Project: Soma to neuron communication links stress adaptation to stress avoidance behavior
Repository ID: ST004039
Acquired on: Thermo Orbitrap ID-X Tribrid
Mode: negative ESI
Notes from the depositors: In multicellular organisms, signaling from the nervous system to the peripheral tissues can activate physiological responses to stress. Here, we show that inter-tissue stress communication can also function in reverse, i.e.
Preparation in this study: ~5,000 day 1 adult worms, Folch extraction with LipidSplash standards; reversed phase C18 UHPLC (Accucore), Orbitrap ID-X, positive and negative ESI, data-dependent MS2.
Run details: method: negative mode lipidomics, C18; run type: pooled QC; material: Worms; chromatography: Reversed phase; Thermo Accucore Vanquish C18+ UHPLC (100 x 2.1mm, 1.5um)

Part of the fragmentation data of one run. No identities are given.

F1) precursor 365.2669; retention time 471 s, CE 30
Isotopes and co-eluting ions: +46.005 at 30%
(53.0146, 182) / (283.2614, 1000) / (309.8739, 170) / (365.2685, 195)

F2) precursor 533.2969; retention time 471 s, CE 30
(57.0345, 1000) / (91.4344, 835) / (99.5727, 886) / (119.7260, 986) / (288.4161, 860) / (440.5767, 879)

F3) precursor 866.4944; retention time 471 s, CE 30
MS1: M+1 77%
(279.2327, 1000) / (280.2377, 945) / (281.2412, 711) / (301.2182, 960) / (303.2285, 428) / (349.1971, 282)

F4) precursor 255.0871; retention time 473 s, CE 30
(173.0463, 1000)

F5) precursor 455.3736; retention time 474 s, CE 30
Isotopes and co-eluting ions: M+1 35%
(59.0140, 1000) / (69.0424, 357) / (75.0088, 969) / (130.0463, 318) / (224.2078, 315) / (380.3631, 666)

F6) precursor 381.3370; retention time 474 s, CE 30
(71.0108, 127) / (308.9914, 144) / (358.0997, 129) / (381.3400, 1000)

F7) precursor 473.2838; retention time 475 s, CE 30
(59.0139, 280) / (87.0089, 117) / (97.0665, 76) / (473.2824, 1000)

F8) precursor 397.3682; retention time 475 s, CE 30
(59.0140, 1000) / (65.7012, 811) / (124.2096, 691) / (178.7440, 727) / (390.7484, 813)

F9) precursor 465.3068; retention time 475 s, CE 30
(59.0139, 1000) / (284.1115, 281) / (405.2861, 373) / (411.6814, 269)

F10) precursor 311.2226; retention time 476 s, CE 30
(223.2055, 334) / (311.2222, 1000)

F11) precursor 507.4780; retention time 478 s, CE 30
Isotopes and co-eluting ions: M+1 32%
(59.0139, 90) / (111.0752, 87) / (122.9337, 94) / (507.4815, 1000)

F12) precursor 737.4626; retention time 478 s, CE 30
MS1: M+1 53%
(84.9904, 899) / (172.0889, 828) / (179.9802, 865) / (201.7736, 782) / (208.0623, 901) / (225.1216, 796) / (308.9627, 834) / (349.9440, 766) / (387.2060, 845) / (390.1668, 860) / (416.0699, 861) / (478.5779, 885) / (486.1115, 857) / (504.8802, 986) / (516.6921, 870) / (545.6783, 771) / (546.5775, 823) / (593.3966, 812) / (622.0789, 868) / (627.7739, 1000) / (650.7841, 774) / (709.7329, 789)

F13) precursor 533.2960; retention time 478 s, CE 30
(59.0137, 1000) / (90.4573, 538) / (133.3019, 465) / (196.7534, 489) / (239.5157, 449) / (530.1863, 458)

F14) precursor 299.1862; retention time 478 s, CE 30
(57.0342, 286) / (59.0138, 1000) / (172.0709, 326) / (299.1884, 735)

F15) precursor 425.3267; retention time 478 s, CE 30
(51.9135, 256) / (84.9304, 302) / (393.7998, 300) / (425.3289, 1000)

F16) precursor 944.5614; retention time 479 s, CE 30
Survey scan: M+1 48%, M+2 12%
(108.0921, 34) / (141.0168, 1000) / (212.0428, 28) / (747.1647, 34) / (933.0593, 33)

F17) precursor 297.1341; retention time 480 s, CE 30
(59.0137, 1000)

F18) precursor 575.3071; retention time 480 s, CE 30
(87.0087, 877) / (91.8916, 1000) / (339.6700, 978) / (393.3732, 931) / (425.6866, 957) / (463.2648, 922)

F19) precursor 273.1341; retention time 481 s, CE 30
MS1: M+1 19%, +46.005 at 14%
(59.0138, 1000) / (60.0132, 167) / (87.0088, 391) / (213.0770, 631) / (273.1361, 793)

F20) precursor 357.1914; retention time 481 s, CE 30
(57.0351, 281) / (59.0139, 1000) / (87.0086, 554) / (143.0707, 312) / (162.9128, 277) / (357.1887, 511)

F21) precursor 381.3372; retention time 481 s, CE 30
(60.7788, 129) / (71.7731, 115) / (94.2585, 118) / (99.4712, 123) / (106.2605, 126) / (121.4965, 142) / (203.3676, 131) / (381.3397, 1000)

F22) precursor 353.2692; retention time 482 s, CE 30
(75.8825, 535) / (104.8862, 533) / (353.2647, 1000)

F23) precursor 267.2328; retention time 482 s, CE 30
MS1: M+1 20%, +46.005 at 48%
(267.1986, 43) / (267.2327, 1000)

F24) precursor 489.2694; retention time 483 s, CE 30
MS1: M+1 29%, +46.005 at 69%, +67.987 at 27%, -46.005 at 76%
(59.0137, 1000) / (81.0061, 318) / (85.0292, 357) / (99.0453, 389) / (143.0727, 348) / (227.2527, 337)

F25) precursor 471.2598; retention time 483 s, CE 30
(59.0138, 1000) / (153.3951, 274) / (154.6123, 275) / (279.2352, 300) / (288.3797, 281)

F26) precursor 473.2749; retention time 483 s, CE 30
(59.0138, 1000) / (75.0094, 167) / (83.9864, 161) / (143.0726, 213) / (377.3941, 169)

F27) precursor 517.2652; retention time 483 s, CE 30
(59.0138, 1000) / (76.8127, 251) / (91.7496, 290) / (297.2550, 225)

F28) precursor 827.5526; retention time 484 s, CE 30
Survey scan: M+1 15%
(241.2180, 542) / (242.2214, 440) / (243.2237, 150) / (258.2293, 129) / (301.2173, 610) / (302.2209, 1000) / (303.2243, 509) / (304.2282, 264) / (468.2881, 141) / (752.5093, 241) / (753.5129, 493)

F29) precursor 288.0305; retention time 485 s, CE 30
(59.0138, 1000) / (93.1286, 21) / (185.9629, 48) / (203.9727, 142) / (227.9732, 158) / (228.9798, 44)

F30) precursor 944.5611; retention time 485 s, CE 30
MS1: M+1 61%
(125.1285, 63) / (141.0170, 1000) / (248.5085, 64) / (532.9525, 63)

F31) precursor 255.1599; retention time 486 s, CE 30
(87.0092, 581) / (255.1626, 1000)

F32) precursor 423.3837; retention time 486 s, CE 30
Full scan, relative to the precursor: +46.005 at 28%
(94.8112, 366) / (162.4254, 456) / (240.4957, 539) / (257.9913, 434) / (423.3852, 1000)

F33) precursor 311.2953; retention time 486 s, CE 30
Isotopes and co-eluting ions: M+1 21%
(223.2054, 6) / (311.2956, 1000)

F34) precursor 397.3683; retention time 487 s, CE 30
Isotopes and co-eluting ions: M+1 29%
(59.0140, 49) / (131.8250, 41) / (351.3630, 115) / (397.3718, 1000)

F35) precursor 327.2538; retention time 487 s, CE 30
(55.0336, 216) / (59.0136, 622) / (256.2630, 245) / (327.2563, 1000)

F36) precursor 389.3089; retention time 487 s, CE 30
(59.0139, 1000) / (66.2811, 62) / (93.1704, 53) / (99.0461, 86) / (115.8339, 60) / (117.3179, 62) / (135.4957, 55) / (166.5705, 60) / (222.1001, 59) / (222.4876, 61) / (346.4783, 59)

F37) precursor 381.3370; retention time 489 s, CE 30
(50.1211, 150) / (54.1134, 138) / (63.5101, 153) / (381.3416, 1000)

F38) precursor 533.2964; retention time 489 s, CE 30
(59.0140, 1000) / (86.3535, 416) / (97.8925, 472) / (101.2123, 414) / (137.9794, 411) / (277.6476, 420)

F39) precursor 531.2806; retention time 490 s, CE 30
(59.0139, 1000) / (70.0273, 571) / (252.1100, 593) / (452.8369, 511)

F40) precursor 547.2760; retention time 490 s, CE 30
(58.1047, 798) / (78.1543, 805) / (112.3654, 960) / (184.4026, 856) / (428.3441, 1000)

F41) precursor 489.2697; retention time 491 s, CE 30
(57.0350, 316) / (59.0139, 1000) / (71.9509, 317) / (120.1506, 281) / (251.3066, 296) / (489.2761, 711)

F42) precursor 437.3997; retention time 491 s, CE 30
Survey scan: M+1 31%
(85.9824, 12) / (128.1078, 11) / (226.1673, 11) / (265.8764, 12) / (437.4006, 1000)

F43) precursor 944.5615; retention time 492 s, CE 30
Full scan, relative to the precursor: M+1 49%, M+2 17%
(141.0167, 1000) / (197.1993, 55) / (486.9790, 55) / (641.0135, 51) / (700.7637, 56) / (761.4524, 52)

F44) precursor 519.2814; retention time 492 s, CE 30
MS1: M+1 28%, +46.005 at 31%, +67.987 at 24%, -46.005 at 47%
(59.0139, 919) / (129.5989, 213) / (437.4026, 1000) / (459.3861, 405)

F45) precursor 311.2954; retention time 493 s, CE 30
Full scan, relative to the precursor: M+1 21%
(311.2006, 5) / (311.2209, 15) / (311.2957, 1000)

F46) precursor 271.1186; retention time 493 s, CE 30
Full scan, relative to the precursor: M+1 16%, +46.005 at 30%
(57.0346, 197) / (59.0138, 365) / (87.0088, 268) / (183.1031, 314) / (211.9279, 199) / (271.1220, 1000)

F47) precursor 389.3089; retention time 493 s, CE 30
(59.0138, 1000) / (87.0087, 74) / (95.2384, 52) / (99.0452, 58) / (101.6250, 61) / (124.6575, 59) / (130.3779, 55) / (131.2313, 61) / (217.5526, 56) / (221.6950, 55)

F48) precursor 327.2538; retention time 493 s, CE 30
(57.0348, 222) / (59.0138, 353) / (210.9697, 162) / (327.2560, 1000)

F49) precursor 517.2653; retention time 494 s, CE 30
(59.0138, 1000) / (113.0609, 505) / (175.2026, 414) / (429.3856, 485)

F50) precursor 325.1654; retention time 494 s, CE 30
(229.0857, 1000)

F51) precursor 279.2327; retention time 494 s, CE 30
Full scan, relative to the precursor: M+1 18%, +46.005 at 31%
(57.9653, 90) / (59.0139, 90) / (245.9523, 84) / (279.2330, 1000)

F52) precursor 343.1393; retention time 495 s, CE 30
(50.0424, 200) / (55.9706, 210) / (59.0140, 1000) / (87.0090, 305)

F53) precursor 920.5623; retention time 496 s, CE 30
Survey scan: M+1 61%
(141.0168, 1000) / (249.4801, 49) / (341.9117, 51)

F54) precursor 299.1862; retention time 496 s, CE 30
(59.0137, 881) / (87.0088, 878) / (113.0612, 401) / (150.8987, 382) / (164.9977, 371) / (217.0029, 463) / (299.1891, 1000)

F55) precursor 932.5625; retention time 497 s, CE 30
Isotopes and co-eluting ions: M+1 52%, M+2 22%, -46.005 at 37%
(139.4111, 75) / (141.0166, 1000) / (143.5125, 79) / (198.2501, 73) / (357.3344, 81)

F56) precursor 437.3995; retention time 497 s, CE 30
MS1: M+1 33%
(241.0924, 12) / (290.8633, 10) / (291.1122, 11) / (437.4006, 1000)

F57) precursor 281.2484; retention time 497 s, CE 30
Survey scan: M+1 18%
(67.5783, 14) / (281.2486, 1000)

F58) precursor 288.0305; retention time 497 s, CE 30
(59.0138, 1000) / (185.9636, 56) / (203.9732, 103) / (227.9733, 149) / (228.9804, 42)

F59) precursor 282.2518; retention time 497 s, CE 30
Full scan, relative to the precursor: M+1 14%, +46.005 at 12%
(65.0653, 62) / (83.0503, 110) / (162.1422, 66) / (169.2176, 67) / (282.2520, 1000)

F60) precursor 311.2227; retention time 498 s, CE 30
(223.2076, 485) / (311.2224, 1000)

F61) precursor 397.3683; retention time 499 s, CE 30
(59.0141, 145) / (266.1841, 69) / (335.2635, 71) / (397.3732, 1000)

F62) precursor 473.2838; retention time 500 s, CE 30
(59.0139, 271) / (87.0087, 162) / (358.9771, 82) / (366.3996, 74) / (379.4295, 88) / (473.2825, 1000)

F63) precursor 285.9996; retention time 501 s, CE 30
(59.0139, 1000) / (101.8996, 211) / (130.0379, 232) / (169.1628, 238)
